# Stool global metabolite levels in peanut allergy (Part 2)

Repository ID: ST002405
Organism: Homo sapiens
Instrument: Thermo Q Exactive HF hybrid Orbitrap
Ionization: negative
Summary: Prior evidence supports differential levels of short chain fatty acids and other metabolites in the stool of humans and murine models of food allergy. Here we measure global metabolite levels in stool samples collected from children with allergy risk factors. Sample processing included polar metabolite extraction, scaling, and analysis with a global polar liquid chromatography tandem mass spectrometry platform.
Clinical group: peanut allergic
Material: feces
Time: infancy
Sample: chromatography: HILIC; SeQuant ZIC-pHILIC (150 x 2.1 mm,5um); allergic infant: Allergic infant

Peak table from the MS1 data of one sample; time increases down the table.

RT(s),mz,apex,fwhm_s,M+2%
334,222.044,5.7e4,16,-
335,283.155,3.5e5,20,-
335,204.013,3.1e5,18,-
335,212.002,2.5e5,16,-
335,314.172,1.6e5,43,-
335,206.073,1.0e5,21,-
335,123.027,1.0e5,17,-
335,147.490,9.4e4,29,-
335,295.140,8.9e4,19,-
335,237.096,8.5e4,14,-
335,367.123,8.5e4,16,-
335,127.039,7.3e4,14,-
335,394.093,7.0e4,6,-
335,260.112,6.3e4,5,-
335,91.039,6.2e4,6,-
335,171.540,6.1e4,6,-
336,188.092,3.0e5,38,-
336,177.076,2.7e5,34,-
336,99.008,1.7e5,11,-
336,178.548,1.5e5,22,-
336,115.076,1.1e5,25,-
336,295.103,9.9e4,17,-
336,271.130,7.9e4,14,-
336,252.066,7.2e4,14,-
336,363.110,6.1e4,5,-
336,169.098,5.5e4,12,-
337,166.054,3.6e5,129,-
337,226.048,2.0e5,24,-
337,238.072,1.6e5,28,-
337,359.121,1.4e5,11,-
337,166.050,9.8e4,9,-
337,135.011,9.8e4,9,-
337,135.989,6.6e4,5,-
337,385.209,6.5e4,7,-
337,98.024,6.2e4,9,-
339,99.044,2.9e5,16,-
339,383.044,2.2e5,20,-
339,389.120,2.2e5,13,-
339,161.066,1.8e5,16,-
339,117.018,1.7e5,8,-
339,115.039,1.6e5,9,-
339,400.126,1.4e5,21,-
339,482.262,9.2e4,7,-
339,149.081,9.0e4,4,-
340,289.110,3.3e5,14,-
340,125.024,2.8e5,15,-
340,224.041,2.3e5,22,-
340,133.050,2.2e5,13,-
340,360.126,2.1e5,20,-
340,328.071,2.0e5,16,-
340,283.656,1.4e5,11,-
340,161.022,1.3e5,16,-
340,158.061,1.1e5,11,-
340,114.935,1.0e5,11,-
340,305.088,8.2e4,6,-
340,234.576,8.1e4,11,-
342,393.187,1.8e5,26,-
342,157.123,1.8e5,119,-
342,261.062,1.1e5,9,-
342,288.114,9.0e4,9,-
342,207.051,8.3e4,14,-
342,129.055,8.1e4,6,-
342,262.130,7.7e4,12,-
342,468.246,4.7e4,21,-
343,204.120,2.8e5,17,-
343,245.027,2.0e5,15,-
343,71.013,1.7e5,18,-
343,311.665,1.3e5,10,-
343,316.108,1.2e5,15,-
343,405.213,1.1e5,18,-
343,112.022,1.1e5,17,-
343,81.033,1.1e5,16,-
343,624.337,9.7e4,8,-
343,255.088,9.5e4,8,-
343,409.140,8.7e4,14,-
343,85.028,8.2e4,29,-
343,96.221,7.6e4,14,-
343,86.359,6.7e4,8,-
343,77.939,5.2e4,27,-
345,300.350,3.0e5,15,-
345,196.055,2.7e5,37,-
345,259.109,2.5e5,32,-
345,117.055,2.4e5,15,-
345,99.008,1.9e5,9,-
345,351.075,1.3e5,19,-
345,303.089,8.5e4,20,-
345,329.105,8.5e4,9,-
345,247.076,8.5e4,13,-
345,74.990,8.2e4,12,-
345,335.098,7.5e4,15,-
345,583.310,5.0e4,60,-
346,198.088,3.6e5,20,-
346,149.081,2.7e5,17,-
346,161.118,2.1e5,27,-
346,167.045,1.1e5,16,-
346,311.070,1.0e5,12,-
346,252.088,8.5e4,13,-
346,96.969,8.2e4,25,-
346,71.049,7.9e4,15,-
346,196.049,7.9e4,10,-
346,353.109,7.1e4,15,-
346,195.002,6.3e4,30,-
348,165.055,3.0e5,47,-
348,162.086,1.9e5,26,-
348,117.018,1.2e5,16,-
348,235.170,7.7e4,28,-
348,123.901,7.6e4,6,-
349,93.033,2.6e5,19,-
349,158.081,2.4e5,8,-
349,115.039,1.9e5,23,-
349,248.114,1.5e5,13,-
349,183.027,1.1e5,12,-
349,194.068,1.1e5,16,-
349,131.034,1.0e5,7,-
349,80.011,8.3e4,17,-
349,387.116,6.0e4,15,-
349,77.940,5.4e4,7,-
351,171.038,3.5e5,32,-
351,88.011,2.1e5,17,-
351,130.087,1.4e5,16,-
351,188.112,1.2e5,30,-
351,86.993,1.1e5,26,-
351,189.040,9.7e4,10,-
351,361.046,8.3e4,9,-
352,300.352,3.2e5,8,-
352,87.044,1.7e5,40,-
352,157.069,1.2e5,15,-
352,355.103,1.2e5,56,-
352,153.018,1.0e5,15,-
352,281.103,8.9e4,12,-
352,222.077,8.8e4,10,-
353,159.030,2.2e5,9,-
353,99.044,2.1e5,15,-
353,143.107,2.0e5,71,-
353,86.993,1.6e5,27,-
353,358.109,1.4e5,13,-
353,343.085,1.1e5,7,-
353,101.060,1.1e5,19,-
353,161.071,9.7e4,23,-
353,110.997,9.3e4,10,-
353,211.061,8.7e4,30,-
355,160.561,3.2e5,23,-
355,161.531,3.2e5,8,-
355,144.038,1.5e5,11,-
355,365.054,1.5e5,20,-
355,164.052,1.1e5,28,-
355,115.075,1.1e5,15,-
355,211.072,9.1e4,5,-
355,267.146,7.5e4,20,-
355,413.179,6.8e4,16,-
355,107.874,6.5e4,27,-
356,112.985,3.8e5,6,-
356,194.041,3.1e5,36,-
356,225.088,2.0e5,38,-
356,166.038,1.6e5,15,-
356,96.969,9.8e4,18,-
356,161.493,9.0e4,27,-
356,345.080,8.2e4,10,-
356,160.599,7.9e4,26,-
356,194.068,7.8e4,15,-
356,166.956,7.4e4,8,-
357,263.078,1.8e5,35,-
357,309.007,1.2e5,20,-
357,309.083,1.2e5,31,-
357,187.023,1.1e5,12,-
357,262.075,9.5e4,10,-
357,125.024,8.6e4,10,-
357,332.125,8.3e4,8,-
357,208.577,6.3e4,8,-
357,188.035,4.8e4,11,-
359,254.070,3.4e5,26,-
359,159.030,1.7e5,10,-
359,220.178,1.7e5,51,-
359,165.002,1.5e5,13,-
359,121.029,1.3e5,15,-
359,90.970,9.2e4,21,-
359,300.354,8.4e4,7,-
359,91.039,7.0e4,10,-
359,380.120,6.6e4,11,-
359,245.114,6.0e4,10,-
359,103.020,6.0e4,20,-
359,161.075,5.8e4,22,-
359,114.055,5.7e4,5,-
359,325.072,5.5e4,7,-
359,86.357,4.9e4,32,-
360,293.124,1.5e5,27,-
360,265.093,8.4e4,24,-
360,103.058,7.9e4,21,-
360,163.039,7.9e4,13,-
360,98.024,6.7e4,13,-
360,443.032,6.1e4,7,-
360,273.007,5.8e4,8,-
360,116.071,5.8e4,30,-
360,437.239,5.7e4,17,-
360,234.070,5.0e4,11,-
360,236.056,4.9e4,13,-
360,134.046,4.8e4,13,-
360,468.247,4.8e4,8,-
360,161.124,4.7e4,30,-
360,259.028,4.7e4,12,-
